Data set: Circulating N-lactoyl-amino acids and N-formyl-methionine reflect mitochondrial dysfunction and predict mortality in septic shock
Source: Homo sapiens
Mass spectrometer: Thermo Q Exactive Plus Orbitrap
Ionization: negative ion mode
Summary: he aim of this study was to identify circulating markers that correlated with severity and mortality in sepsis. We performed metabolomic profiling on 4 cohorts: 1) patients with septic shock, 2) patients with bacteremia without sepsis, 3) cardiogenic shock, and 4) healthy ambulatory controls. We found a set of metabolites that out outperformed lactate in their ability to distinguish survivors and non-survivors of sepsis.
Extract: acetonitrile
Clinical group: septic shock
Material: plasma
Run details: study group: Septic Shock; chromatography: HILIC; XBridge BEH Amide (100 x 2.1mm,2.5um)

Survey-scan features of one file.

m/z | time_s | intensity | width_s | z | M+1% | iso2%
89.025 | 564 | 1.0e6 | 19 | - | - | -
105.047 | 565 | 4.9e4 | 450 | - | - | -
298.932 | 573 | 1.1e5 | 254 | - | - | -
78.959 | 578 | 4.7e5 | 346 | - | - | -
91.030 | 578 | 2.1e5 | 133 | - | - | -
101.061 | 583 | 8.5e5 | 165 | - | - | -
141.014 | 591 | 4.1e4 | 6 | - | - | -
216.929 | 600 | 1.0e5 | 303 | - | - | -
282.958 | 608 | 1.8e5 | 255 | - | - | -
286.974 | 610 | 6.9e4 | 184 | - | - | -
410.988 | 610 | 3.4e4 | 169 | - | - | -
278.001 | 612 | 4.3e4 | 182 | - | - | -
276.950 | 613 | 4.0e4 | 236 | - | - | -
364.961 | 621 | 8.2e4 | 250 | - | - | -
278.932 | 621 | 5.5e4 | 229 | - | - | -
141.013 | 625 | 4.1e4 | 9 | - | - | -
166.984 | 636 | 6.8e5 | 267 | - | - | -
380.935 | 636 | 5.4e4 | 244 | - | - | -
345.015 | 639 | 5.4e4 | 230 | - | - | -
247.990 | 639 | 5.0e4 | 214 | - | - | -
360.935 | 643 | 4.4e4 | 204 | - | - | -
122.025 | 656 | 5.9e4 | 24 | - | - | -
305.023 | 659 | 9.3e4 | 297 | - | - | -
223.020 | 661 | 1.9e5 | 379 | - | - | -
178.973 | 664 | 5.4e5 | 278 | - | - | -
260.976 | 664 | 2.2e5 | 273 | 1 | 5 | -
114.934 | 664 | 7.5e4 | 207 | - | - | -
256.950 | 664 | 5.8e4 | 249 | - | - | -
387.027 | 664 | 3.7e4 | 201 | - | - | -
236.953 | 671 | 5.6e4 | 216 | - | - | -
118.927 | 674 | 3.9e4 | 222 | - | - | -
446.964 | 677 | 3.3e4 | 182 | - | - | -
195.906 | 678 | 2.5e5 | 112 | - | - | -
196.903 | 678 | 7.1e4 | 100 | - | - | -
122.025 | 678 | 6.0e4 | 20 | - | - | -
176.936 | 678 | 3.9e4 | 192 | - | - | -
273.883 | 684 | 5.2e4 | 91 | - | - | -
91.030 | 688 | 1.5e5 | 18 | - | - | -
272.883 | 690 | 2.4e5 | 97 | - | - | -
246.950 | 690 | 5.2e4 | 228 | - | - | -
194.947 | 692 | 9.0e4 | 311 | - | - | -
192.911 | 693 | 8.3e4 | 113 | - | - | -
350.861 | 694 | 4.1e4 | 108 | - | - | -
92.035 | 697 | 7.4e5 | 489 | - | - | -
174.947 | 697 | 3.9e5 | 327 | - | - | -
91.030 | 702 | 1.4e5 | 18 | - | - | -
252.924 | 702 | 1.1e5 | 246 | - | - | -
234.914 | 703 | 6.5e4 | 235 | - | - | -
143.916 | 713 | 1.6e5 | 353 | - | - | -
91.030 | 720 | 1.3e5 | 5 | - | - | -
119.035 | 724 | 5.8e5 | 29 | - | - | -
91.030 | 739 | 1.3e5 | 18 | - | - | -
116.929 | 744 | 8.8e5 | 49 | - | - | -
101.061 | 746 | 6.1e5 | 48 | - | - | -
99.926 | 749 | 6.0e4 | 380 | - | - | -
117.019 | 753 | 7.0e4 | 116 | - | - | -
173.958 | 759 | 4.6e5 | 303 | - | - | -
91.030 | 772 | 1.1e5 | 16 | - | - | -
172.950 | 776 | 3.3e4 | 99 | - | - | -
173.957 | 785 | 4.9e5 | 26 | - | - | -
172.950 | 785 | 4.0e4 | 22 | - | - | -
91.030 | 787 | 1.1e5 | 5 | - | - | -
91.030 | 794 | 1.1e5 | 8 | - | - | -
130.061 | 794 | 4.5e4 | 325 | - | - | -
173.957 | 796 | 5.1e5 | 17 | - | - | -
135.030 | 800 | 8.6e4 | 25 | - | - | -
116.929 | 805 | 6.5e5 | 16 | - | - | -
274.891 | 808 | 3.3e4 | 136 | - | - | -
135.030 | 813 | 9.1e4 | 90 | - | - | -
255.881 | 817 | 5.4e4 | 211 | - | - | -
172.950 | 820 | 4.3e4 | 45 | - | - | -
91.030 | 821 | 1.3e5 | 9 | - | - | -
89.025 | 835 | 1.0e6 | 20 | - | - | -
91.030 | 839 | 1.4e5 | 18 | - | - | -
173.957 | 845 | 6.7e5 | 46 | - | - | -
364.889 | 845 | 4.8e4 | 122 | 1 | 23 | -
351.869 | 845 | 3.4e4 | 132 | - | - | -
92.975 | 845 | 3.3e4 | 464 | - | - | -
116.929 | 846 | 7.7e5 | 28 | - | - | -
293.176 | 846 | 4.1e5 | 9 | 1 | 18 | -
467.141 | 846 | 6.3e4 | 9 | 1 | 24 | -
273.891 | 849 | 1.3e5 | 182 | - | - | -
91.030 | 850 | 3.2e5 | 5 | - | - | -
119.035 | 851 | 6.2e5 | 111 | - | - | -
316.980 | 851 | 3.4e4 | 123 | - | - | -
234.976 | 853 | 2.9e5 | 100 | 1 | 5 | 26
240.871 | 853 | 1.9e5 | 10 | - | - | -
311.169 | 853 | 1.9e5 | 5 | 1 | 16 | -
265.148 | 853 | 1.6e5 | 5 | - | - | -
227.202 | 853 | 1.3e5 | 4 | - | - | -
237.871 | 853 | 1.3e5 | 10 | - | - | -
238.870 | 853 | 1.3e5 | 12 | - | - | -
234.872 | 853 | 1.1e5 | 10 | - | - | -
239.872 | 853 | 8.1e4 | 12 | - | - | -
236.871 | 853 | 7.5e4 | 10 | - | - | -
242.873 | 853 | 7.1e4 | 14 | - | - | -
297.153 | 853 | 6.6e4 | 4 | - | - | -
246.958 | 853 | 5.8e4 | 97 | - | - | -
268.942 | 853 | 4.7e4 | 9 | - | - | -
217.003 | 853 | 4.5e4 | 8 | - | - | -
